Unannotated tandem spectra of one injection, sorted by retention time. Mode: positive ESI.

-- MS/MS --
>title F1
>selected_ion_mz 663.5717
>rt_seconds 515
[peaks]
135.1167   2
147.1166   3
161.1337   4
175.1466   2
243.2096   3
259.2414   3
277.2153   6
295.2268   16
369.3516   99
477.4449   6
549.4632   3
607.3879   2
645.5552   6
663.5676   100

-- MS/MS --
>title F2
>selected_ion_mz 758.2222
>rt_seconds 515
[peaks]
147.0650   2
149.0444   1
184.0730   1
207.0320   1
221.0842   5
225.0428   1
239.0957   1
267.0001   1
281.0513   20
295.1043   1
299.0629   5
326.9655   2
341.0178   10
355.0699   8
359.0278   2
369.1217   1
369.3514   1
400.9872   1
415.0376   8
429.0885   14
475.0015   1
503.1075   20
563.0748   1
741.1986   1
755.7917   1
758.2194   100

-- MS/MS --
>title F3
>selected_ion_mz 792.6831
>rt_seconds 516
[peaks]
88.1135   13
369.3471   1
491.3712   5
493.3847   15
495.4065   3
519.4008   5
577.5200   2
603.5311   8
775.6396   2
790.1312   1
792.6791   100

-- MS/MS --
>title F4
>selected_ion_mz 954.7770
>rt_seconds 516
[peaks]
307.2077   2
313.2739   1
325.2193   1
339.2903   1
437.3287   2
463.3412   3
475.3428   2
575.5005   6
576.5094   2
577.5156   33
589.4751   1
601.5160   4
602.5184   1
603.5364   2
615.4970   1
619.4700   1
625.5245   1
637.4818   5
639.4952   3
645.4841   1
655.4974   1
662.4848   1
663.4968   10
665.5126   1
719.5730   1
731.5816   1
767.6269   1
769.6352   2
771.6069   1
781.6296   5
809.6635   1
901.7294   30
919.7332   29
936.7528   1
937.7390   4
954.7711   100

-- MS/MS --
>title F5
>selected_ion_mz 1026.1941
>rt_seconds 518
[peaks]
88.1128   1
221.0849   2
281.0486   1
355.0677   1
369.3525   1
400.9852   1
460.9595   1
475.0054   1
534.9653   1
549.0297   2
594.9410   3
608.9835   3
654.9084   1
668.9557   1
683.0106   3
727.5606   1
728.9171   5
742.9693   6
816.9923   13
831.0466   4
905.0611   29
965.7380   1
990.7835   1
993.1350   31
1008.8134   1
1009.1601   9
1026.1910   100

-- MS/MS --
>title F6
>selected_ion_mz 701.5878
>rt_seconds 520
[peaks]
135.1161   2
147.1162   3
161.1322   4
243.2102   3
277.2177   2
287.2740   3
315.1976   5
333.2051   33
369.3507   100
370.3549   13
371.3574   9
372.3647   5
383.3682   6
666.5877   8
683.5342   4

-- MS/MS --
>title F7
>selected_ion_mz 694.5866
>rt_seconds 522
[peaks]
59.0624   3
282.2785   2
369.3515   29
383.3756   3
407.2612   2
579.5341   100
658.6495   2
676.6606   25
677.5413   4

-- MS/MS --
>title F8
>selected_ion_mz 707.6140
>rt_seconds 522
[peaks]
121.0995   5
135.1172   5
161.1320   9
189.1635   5
243.2071   7
245.2202   5
301.2200   9
302.2134   7
303.2305   12
320.2255   17
321.2207   5
321.2513   9
337.2442   11
338.2422   16
339.2397   11
339.2591   16
367.3352   12
368.3405   20
369.3510   100
370.3544   84
371.3608   29
372.3685   5
385.3452   4
386.3558   22
409.3203   4
410.3351   12
433.3369   8
434.3343   8
576.5103   19
672.5475   6
672.5933   6
689.5848   6
689.6545   4
690.5738   17
690.6022   12
705.3804   5

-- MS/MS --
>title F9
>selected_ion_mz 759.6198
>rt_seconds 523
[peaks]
59.0617   12
147.0699   5
184.0731   100
185.0760   18
221.0860   6
267.0012   5
281.0526   38
282.0492   25
299.0670   8
300.0760   6
327.9628   10
341.0147   24
342.0229   21
355.0703   21
356.0656   9
356.0791   10
360.0310   9
369.3520   39
370.3543   39
415.0333   14
416.0319   9
416.0430   11
429.0913   26
430.0929   35
503.1095   20
504.1102   44
701.5457   23
724.5922   10
742.3991   5
742.5992   6
756.7881   5
757.1140   11

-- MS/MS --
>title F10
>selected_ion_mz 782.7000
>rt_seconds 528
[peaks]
88.1116   1
102.1287   22
103.1304   1
161.1323   1
184.0734   7
369.3504   3
370.3589   1
397.3833   4
509.4254   1
747.5688   1
747.5980   1
747.6419   1
780.1687   1
782.6973   100

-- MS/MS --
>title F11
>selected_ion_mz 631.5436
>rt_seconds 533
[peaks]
81.0717   2
137.1348   3
147.1155   3
149.1362   3
161.1304   2
175.1457   2
193.1943   2
203.1711   3
229.2030   3
233.2314   4
243.2091   3
263.2043   11
265.2638   3
287.2711   3
367.3371   9
369.3529   100
631.5431   73

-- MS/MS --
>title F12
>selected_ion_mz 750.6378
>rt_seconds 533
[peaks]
88.1118   2
147.1166   3
161.1319   2
189.1635   3
243.2108   2
257.2256   3
301.2149   6
319.2260   9
369.3525   10
370.3545   3
395.3664   2
397.3827   100
715.6011   13
732.6250   2
750.6373   60

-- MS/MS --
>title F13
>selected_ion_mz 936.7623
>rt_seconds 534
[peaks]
573.4849   14
575.5010   19
599.5021   15
601.5176   7
619.4702   2
621.4816   4
623.5055   2
645.4843   8
883.7111   3
901.7245   100
918.7505   2
919.7277   3
936.7560   94

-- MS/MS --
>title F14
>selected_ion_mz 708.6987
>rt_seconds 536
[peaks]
59.0629   12
264.2664   1
367.3344   1
368.3347   1
369.3477   2
370.3582   1
381.3519   1
397.3765   1
409.3365   2
411.3431   1
435.3457   1
575.5092   1
603.5239   1
632.6355   4
650.6464   1
690.6718   1
691.5861   1
708.6944   100

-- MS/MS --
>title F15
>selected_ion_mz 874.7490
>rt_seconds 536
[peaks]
261.2220   3
559.4717   6
561.4829   10
597.4847   13
599.4984   3
821.6998   4
839.7094   100
874.7394   61

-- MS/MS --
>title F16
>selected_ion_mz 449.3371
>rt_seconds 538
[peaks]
56.0743   1
59.0627   59
449.3369   100

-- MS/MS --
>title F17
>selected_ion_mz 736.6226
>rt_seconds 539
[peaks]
88.1132   3
135.1167   2
147.1172   4
161.1344   4
175.1491   3
229.1950   2
243.2093   4
247.2429   2
257.2314   2
301.2197   3
319.2269   4
337.2325   2
369.3545   24
371.3602   3
383.3680   100
384.3718   4
683.5700   3
701.5767   8
719.5198   18
719.5900   13

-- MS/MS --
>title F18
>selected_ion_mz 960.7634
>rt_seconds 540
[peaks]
285.2247   1
309.2223   2
337.2747   2
339.2895   2
369.3517   2
597.4872   2
599.5030   22
613.4842   2
621.4902   6
623.5013   10
625.5214   8
643.4688   2
645.4880   5
663.4951   1
907.7295   2
925.7291   56
942.7635   1
943.7355   6
960.7594   100

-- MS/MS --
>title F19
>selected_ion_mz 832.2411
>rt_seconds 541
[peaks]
147.0652   1
207.0317   1
221.0845   8
239.0952   1
266.9988   2
281.0515   13
295.1026   2
299.0611   4
326.9657   1
341.0174   5
355.0701   45
359.0278   1
400.9837   2
415.0365   7
429.0889   9
489.0569   2
503.1070   9
577.1239   5
815.2097   3
829.5579   1
832.2375   100

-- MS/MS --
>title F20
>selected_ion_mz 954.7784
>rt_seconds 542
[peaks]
88.1129   1
307.2069   1
313.2752   1
339.2871   1
463.3480   1
475.3421   1
477.3575   1
503.3836   1
517.3906   1
543.4012   1
575.5005   3
576.5102   1
577.5197   26
583.4430   1
601.5212   5
603.5321   4
627.5360   1
633.5042   2
637.4816   4
639.4951   1
653.4759   1
655.4913   4
657.5066   1
663.4963   4
681.5061   4
821.6616   1
901.7287   4
915.7067   1
919.7372   12
937.7487   7
951.6898   1
954.7808   100

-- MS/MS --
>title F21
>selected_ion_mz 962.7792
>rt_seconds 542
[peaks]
599.5021   5
600.5081   2
601.5187   18
623.4982   2
625.5175   6
627.5325   2
645.4844   3
647.5002   3
649.5160   1
927.7440   51
945.7457   3
962.7664   100

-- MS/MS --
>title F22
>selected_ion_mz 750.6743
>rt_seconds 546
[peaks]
88.1137   23
135.1167   1
147.1160   2
161.1329   2
165.0903   2
166.0983   2
175.1493   1
243.2113   1
257.2282   1
301.2165   2
319.2291   2
337.2376   2
369.3528   33
397.3843   56
398.3819   1
697.5926   2
701.5562   1
709.3768   25
715.6040   4
733.6098   2
750.6714   100

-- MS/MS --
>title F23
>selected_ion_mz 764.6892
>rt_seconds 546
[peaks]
59.0628   3
60.0826   2
88.1140   15
102.1285   95
133.1009   3
135.1204   3
147.1143   2
161.1325   4
175.1466   5
184.0718   13
185.0817   5
201.1622   4
233.2304   2
301.2190   5
319.1874   3
319.2238   8
367.3415   3
369.3519   100
370.3563   3
379.2349   4
381.3500   6
397.3768   12
399.3935   3
432.3491   2
485.3922   2
579.4501   7
579.5358   34
669.5623   5
669.5911   7
687.5608   8
729.6021   14
729.6968   10
747.5502   3
747.5878   5
747.6965   3
762.2386   3

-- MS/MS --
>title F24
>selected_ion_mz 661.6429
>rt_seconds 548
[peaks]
277.2183   4
293.2089   9
295.2264   9
346.3353   10
360.3525   9
367.3354   19
369.3521   13
383.3335   2
624.6003   2
626.6125   100

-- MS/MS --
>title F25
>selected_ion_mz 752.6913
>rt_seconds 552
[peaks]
88.1135   34
365.1558   1
369.3499   2
370.3557   1
371.3574   1
397.3828   1
752.6893   100

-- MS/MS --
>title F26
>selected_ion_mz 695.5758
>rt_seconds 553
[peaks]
135.1177   3
147.1163   4
161.1330   5
175.1483   2
201.1646   2
203.1782   3
205.1939   3
233.2255   3
243.2127   3
247.2329   2
273.2558   2
309.2419   12
327.2482   26
367.3370   4
369.3506   100
407.2923   3
487.3755   2
580.5376   34
693.3474   5

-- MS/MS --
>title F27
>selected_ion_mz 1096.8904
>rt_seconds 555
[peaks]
303.2315   7
367.3357   9
369.3519   100
391.2852   10
671.5744   54
688.6030   3
706.6111   39
1096.8873   23

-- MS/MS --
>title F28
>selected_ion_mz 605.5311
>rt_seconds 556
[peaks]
121.1081   2
131.0827   1
133.1071   3
135.1215   3
147.1183   1
161.1310   2
161.1402   2
167.1047   2
183.1116   2
237.1848   10
259.2460   3
269.1567   2
271.1696   2
273.2509   2
277.2149   1
301.2888   2
303.2296   8
315.2340   2
317.2485   9
329.2577   1
369.3495   53
371.2975   4
383.2740   2
383.2975   3
425.3412   1
455.3200   3
477.3818   4
481.3371   1
493.4043   4
503.3796   1
551.4379   2
569.4363   5
587.4325   6
587.4507   7
603.5751   2
605.5319   100

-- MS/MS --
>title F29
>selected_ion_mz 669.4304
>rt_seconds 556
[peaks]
123.1180   2
135.1158   2
137.1288   3
147.1145   10
149.1351   4
151.1557   3
161.1317   7
179.1796   2
189.1689   8
191.1837   2
215.1689   6
229.1974   4
243.2107   2
257.2304   3
285.2573   2
287.2751   8
301.2154   15
365.3284   6
369.3511   100
640.6246   6

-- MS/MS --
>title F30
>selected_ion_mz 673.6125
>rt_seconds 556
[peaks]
135.1175   3
147.1164   4
148.1194   2
149.1314   2
161.1325   4
162.1353   3
175.1483   2
203.1783   2
243.2106   3
244.2135   3
259.2386   2
288.2767   2
303.2314   7
304.2353   8
305.2391   3
367.3336   2
368.3391   5
369.3506   48
370.3553   100
371.3589   65
638.6151   5

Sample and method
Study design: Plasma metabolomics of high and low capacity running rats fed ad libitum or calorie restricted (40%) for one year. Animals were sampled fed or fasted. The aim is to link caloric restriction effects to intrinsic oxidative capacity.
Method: reversed phase LC-QTOF
Run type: pooled QC
Dataset: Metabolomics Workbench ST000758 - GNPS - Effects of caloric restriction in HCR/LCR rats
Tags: Metabolomics Workbench, ST000758, MS analysis
